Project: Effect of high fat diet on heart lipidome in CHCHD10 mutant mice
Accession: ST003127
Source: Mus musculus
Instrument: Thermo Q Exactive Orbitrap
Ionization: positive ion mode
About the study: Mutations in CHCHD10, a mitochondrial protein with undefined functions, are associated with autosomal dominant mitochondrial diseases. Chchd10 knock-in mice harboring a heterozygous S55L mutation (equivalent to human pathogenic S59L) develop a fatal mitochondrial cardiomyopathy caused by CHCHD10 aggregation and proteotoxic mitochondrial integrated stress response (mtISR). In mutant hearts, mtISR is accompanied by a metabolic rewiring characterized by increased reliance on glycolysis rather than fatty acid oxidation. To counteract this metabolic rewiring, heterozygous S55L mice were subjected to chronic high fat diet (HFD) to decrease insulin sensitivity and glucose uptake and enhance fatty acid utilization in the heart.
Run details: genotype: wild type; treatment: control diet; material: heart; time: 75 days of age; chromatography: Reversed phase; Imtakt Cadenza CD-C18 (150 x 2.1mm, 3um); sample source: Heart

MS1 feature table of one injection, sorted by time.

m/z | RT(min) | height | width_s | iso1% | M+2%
468.308 | 4.68 | 1.6e6 | 9 | 25 | 4
468.368 | 4.73 | 4.2e5 | 9 | 29 | -
518.324 | 4.75 | 4.1e6 | 10 | 28 | 6
288.253 | 4.75 | 3.7e6 | 9 | 18 | 1
310.235 | 4.75 | 1.3e6 | 9 | 16 | 2
396.310 | 4.77 | 1.4e6 | 15 | 26 | 3
436.341 | 4.77 | 6.1e5 | 9 | 31 | 5
756.545 | 4.77 | 3.4e5 | 16 | 43 | 16
344.315 | 4.83 | 4.7e5 | 9 | 23 | -
466.352 | 4.91 | 7.4e5 | 11 | - | -
531.269 | 4.93 | 5.5e5 | 4 | - | -
371.326 | 4.93 | 4.7e5 | 11 | - | -
418.342 | 4.93 | 4.6e5 | 5 | - | -
337.273 | 4.95 | 2.1e6 | 8 | 17 | -
472.341 | 4.95 | 1.1e6 | 9 | 34 | -
699.408 | 4.97 | 6.8e5 | 12 | - | -
593.329 | 4.99 | 9.1e5 | 7 | - | -
844.597 | 4.99 | 7.5e5 | 9 | - | -
550.327 | 5.01 | 2.4e6 | 7 | - | -
551.331 | 5.01 | 1.5e6 | 10 | - | -
587.312 | 5.01 | 1.4e6 | 6 | 92 | -
658.307 | 5.01 | 1.2e6 | 9 | - | -
871.479 | 5.01 | 1.2e6 | 3 | - | -
723.445 | 5.01 | 3.8e5 | 12 | - | -
490.290 | 5.01 | 3.1e5 | 10 | - | -
1173.626 | 5.03 | 2.9e6 | 7 | 77 | -
652.292 | 5.03 | 1.3e6 | 10 | 50 | -
873.984 | 5.03 | 1.0e6 | 6 | 98 | -
1035.637 | 5.03 | 9.3e5 | 5 | - | -
704.262 | 5.03 | 4.5e5 | 9 | - | -
303.646 | 5.03 | 3.3e5 | 9 | - | -
417.339 | 5.05 | 2.8e6 | 15 | 16 | -
675.298 | 5.05 | 1.0e6 | 13 | - | -
595.297 | 5.05 | 8.5e5 | 6 | - | -
363.288 | 5.05 | 7.7e5 | 6 | - | -
422.325 | 5.06 | 1.0e6 | 9 | - | -
800.570 | 5.06 | 8.1e5 | 8 | 64 | -
621.304 | 5.06 | 4.8e5 | 5 | - | -
710.277 | 5.08 | 6.1e5 | 14 | - | -
756.544 | 5.12 | 1.5e6 | 9 | 47 | -
572.296 | 5.12 | 6.4e5 | 7 | - | -
424.362 | 5.12 | 5.3e5 | 7 | - | -
504.319 | 5.12 | 4.9e5 | 5 | - | -
468.388 | 5.14 | 1.2e6 | 7 | - | -
655.314 | 5.14 | 3.9e5 | 6 | - | -
332.330 | 5.16 | 1.1e6 | 7 | - | -
386.325 | 5.16 | 8.5e5 | 10 | - | -
512.415 | 5.16 | 8.4e5 | 12 | - | -
556.440 | 5.16 | 6.1e5 | 6 | - | -
473.265 | 5.16 | 3.2e5 | 6 | - | -
712.519 | 5.18 | 2.5e6 | 9 | 57 | -
340.320 | 5.18 | 1.1e6 | 8 | - | -
491.275 | 5.18 | 1.0e6 | 6 | - | -
337.273 | 5.18 | 8.7e5 | 6 | - | -
1133.650 | 5.20 | 1.6e6 | 9 | 56 | -
509.286 | 5.20 | 1.3e6 | 8 | - | -
675.406 | 5.20 | 8.3e5 | 8 | - | -
1115.604 | 5.22 | 3.1e6 | 8 | 52 | 31
1107.576 | 5.22 | 1.3e6 | 3 | - | -
1089.524 | 5.22 | 4.0e5 | 7 | - | -
1091.604 | 5.24 | 4.7e6 | 7 | 61 | -
564.248 | 5.24 | 3.5e6 | 10 | 41 | 8
1073.558 | 5.24 | 2.7e6 | 7 | 64 | 29
754.530 | 5.24 | 6.0e5 | 7 | - | -
1095.537 | 5.24 | 5.9e5 | 6 | - | -
668.492 | 5.26 | 2.9e6 | 9 | 45 | -
544.304 | 5.26 | 2.1e6 | 7 | - | -
1037.654 | 5.26 | 1.7e6 | 7 | 77 | -
1109.649 | 5.26 | 1.1e6 | 12 | 89 | -
1019.606 | 5.26 | 7.5e5 | 9 | 89 | -
710.503 | 5.28 | 5.8e5 | 8 | 55 | -
800.569 | 5.28 | 5.3e5 | 6 | - | -
444.357 | 5.30 | 1.9e6 | 13 | - | -
532.279 | 5.30 | 1.4e6 | 9 | - | -
570.256 | 5.30 | 1.3e6 | 21 | - | -
516.305 | 5.32 | 2.8e6 | 9 | 27 | -
624.466 | 5.32 | 2.7e6 | 8 | 42 | -
1061.653 | 5.34 | 1.2e6 | 12 | - | -
1013.654 | 5.34 | 1.1e6 | 6 | - | -
363.288 | 5.34 | 5.7e5 | 6 | - | -
486.378 | 5.34 | 3.1e5 | 8 | - | -
1039.669 | 5.35 | 4.4e6 | 6 | 57 | 16
1045.623 | 5.35 | 3.0e6 | 9 | 61 | 20
513.338 | 5.35 | 5.2e5 | 6 | - | -
756.544 | 5.35 | 5.1e5 | 8 | - | -
412.341 | 5.35 | 3.3e5 | 6 | - | -
1063.669 | 5.37 | 4.0e6 | 9 | 60 | 18
1090.686 | 5.37 | 1.0e6 | 8 | 19 | -
1085.651 | 5.37 | 9.3e5 | 9 | 61 | -
666.476 | 5.37 | 8.1e5 | 10 | 44 | -
512.334 | 5.37 | 7.8e5 | 6 | - | -
508.282 | 5.37 | 5.4e5 | 8 | - | -
474.357 | 5.37 | 5.3e5 | 6 | - | -
1096.543 | 5.37 | 4.0e5 | 12 | - | -
592.336 | 5.39 | 3.7e6 | 8 | 42 | 7
608.311 | 5.39 | 2.2e6 | 6 | 33 | -
580.440 | 5.39 | 2.1e6 | 7 | 37 | -
1067.605 | 5.39 | 1.6e6 | 10 | 83 | -
1095.637 | 5.39 | 9.2e5 | 6 | 69 | -
399.250 | 5.39 | 7.5e5 | 8 | - | -
